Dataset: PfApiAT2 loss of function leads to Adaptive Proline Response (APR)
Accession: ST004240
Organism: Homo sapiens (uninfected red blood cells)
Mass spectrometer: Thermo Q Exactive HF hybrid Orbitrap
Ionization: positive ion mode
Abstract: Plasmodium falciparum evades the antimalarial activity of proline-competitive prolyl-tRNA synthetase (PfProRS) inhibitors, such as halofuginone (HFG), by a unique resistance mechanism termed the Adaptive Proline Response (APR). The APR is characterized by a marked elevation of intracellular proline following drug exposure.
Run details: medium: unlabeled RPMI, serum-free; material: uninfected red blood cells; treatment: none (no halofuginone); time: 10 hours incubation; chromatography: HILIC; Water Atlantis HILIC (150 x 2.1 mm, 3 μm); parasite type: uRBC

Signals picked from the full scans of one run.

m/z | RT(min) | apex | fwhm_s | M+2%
130.159 | 0.98 | 6.6e5 | 18 | -
265.003 | 0.98 | 2.8e5 | 33 | -
272.969 | 0.98 | 2.6e5 | 38 | -
130.159 | 1.09 | 5.8e5 | 2 | -
163.133 | 1.12 | 1.2e6 | 23 | -
364.341 | 1.25 | 7.5e5 | 5 | -
130.159 | 1.25 | 6.4e5 | 16 | -
336.310 | 1.25 | 4.3e5 | 6 | -
319.284 | 1.25 | 3.4e5 | 6 | -
489.356 | 1.25 | 3.1e5 | 5 | -
171.149 | 1.26 | 4.4e5 | 85 | -
296.045 | 1.27 | 6.7e5 | 27 | -
230.140 | 1.32 | 5.6e5 | 74 | -
158.154 | 1.33 | 2.8e5 | 49 | -
100.076 | 1.34 | 3.8e5 | 36 | -
408.368 | 1.35 | 6.7e5 | 7 | -
460.293 | 1.36 | 2.5e5 | 8 | -
380.336 | 1.36 | 2.6e5 | 8 | -
163.133 | 1.37 | 1.2e6 | 23 | -
125.090 | 1.39 | 3.5e5 | 66 | -
250.987 | 1.46 | 1.3e6 | 28 | -
265.003 | 1.46 | 4.3e5 | 29 | -
452.394 | 1.47 | 4.3e5 | 6 | -
504.320 | 1.48 | 2.5e5 | 7 | -
424.363 | 1.48 | 4.2e5 | 7 | -
185.115 | 1.48 | 3.3e5 | 1 | -
100.076 | 1.49 | 3.5e5 | 10 | -
164.092 | 1.49 | 2.5e5 | 61 | -
196.169 | 1.52 | 1.3e6 | 86 | -
429.318 | 1.54 | 2.5e5 | 7 | -
130.159 | 1.59 | 5.1e5 | 11 | -
73.714 | 1.62 | 3.5e5 | 2 | -
73.827 | 1.62 | 3.4e5 | 3 | -
684.201 | 1.63 | 4.8e5 | 3 | 47
774.279 | 1.63 | 3.0e5 | 4 | -
73.715 | 1.63 | 8.7e5 | 4 | -
736.541 | 1.63 | 6.2e5 | 4 | 15
685.433 | 1.63 | 3.3e5 | 4 | 12
610.183 | 1.64 | 1.1e6 | 3 | 38
219.174 | 1.64 | 3.5e5 | 4 | -
78.722 | 1.65 | 2.5e5 | 3 | -
680.478 | 1.65 | 2.4e6 | 4 | 12
536.165 | 1.65 | 1.3e6 | 3 | 30
73.716 | 1.65 | 1.2e6 | 3 | -
73.827 | 1.65 | 5.3e5 | 3 | -
607.390 | 1.65 | 2.7e5 | 4 | -
621.309 | 1.66 | 7.0e5 | 5 | 11
72.702 | 1.67 | 4.7e5 | 1 | -
558.487 | 1.67 | 3.2e5 | 5 | -
682.361 | 1.67 | 1.4e6 | 5 | 10
468.389 | 1.68 | 4.9e5 | 3 | -
419.315 | 1.68 | 7.8e5 | 5 | -
71.086 | 1.68 | 7.7e5 | 2 | -
74.096 | 1.69 | 1.3e6 | 7 | -
634.648 | 1.69 | 3.4e5 | 4 | -
167.034 | 1.69 | 2.2e6 | 5 | -
190.050 | 1.69 | 7.1e5 | 5 | -
70.810 | 1.69 | 6.1e5 | 5 | -
72.702 | 1.69 | 5.8e5 | 3 | -
371.315 | 1.69 | 3.6e5 | 5 | -
121.029 | 1.69 | 3.1e5 | 5 | -
507.332 | 1.69 | 3.0e5 | 4 | -
561.389 | 1.69 | 2.8e5 | 4 | -
393.205 | 1.69 | 2.6e5 | 4 | -
71.086 | 1.70 | 9.0e5 | 2 | -
113.133 | 1.70 | 7.2e5 | 5 | -
431.234 | 1.70 | 7.2e5 | 4 | -
261.148 | 1.70 | 4.1e5 | 5 | -
506.330 | 1.71 | 2.3e6 | 4 | -
429.239 | 1.71 | 1.1e6 | 5 | -
518.339 | 1.71 | 4.6e5 | 3 | -
560.385 | 1.72 | 7.2e5 | 4 | -
479.373 | 1.72 | 4.7e5 | 5 | -
403.232 | 1.72 | 1.2e6 | 4 | -
172.115 | 1.72 | 4.8e5 | 6 | -
545.350 | 1.72 | 3.2e5 | 4 | -
413.265 | 1.73 | 2.6e6 | 5 | 4
377.228 | 1.73 | 5.9e5 | 4 | -
329.159 | 1.73 | 5.1e5 | 4 | -
420.331 | 1.73 | 3.1e5 | 4 | -
395.387 | 1.73 | 2.4e5 | 5 | -
431.351 | 1.73 | 5.2e5 | 4 | -
436.341 | 1.73 | 1.2e6 | 6 | -
361.221 | 1.73 | 7.0e5 | 3 | -
251.046 | 1.74 | 4.5e5 | 3 | -
71.085 | 1.74 | 4.1e5 | 1 | -
475.297 | 1.75 | 5.0e5 | 4 | -
381.336 | 1.75 | 3.7e5 | 4 | -
353.341 | 1.75 | 3.1e5 | 4 | -
345.256 | 1.75 | 2.7e5 | 3 | -
163.075 | 1.75 | 1.4e6 | 3 | -
205.086 | 1.75 | 7.4e5 | 3 | -
484.254 | 1.75 | 6.2e5 | 3 | -
343.153 | 1.75 | 3.8e5 | 3 | -
122.081 | 1.75 | 3.2e5 | 7 | -
311.294 | 1.76 | 3.4e5 | 3 | -
339.289 | 1.76 | 4.8e5 | 3 | -
299.257 | 1.76 | 4.0e5 | 4 | -
165.087 | 1.76 | 3.6e5 | 8 | -
337.273 | 1.77 | 2.4e5 | 4 | -
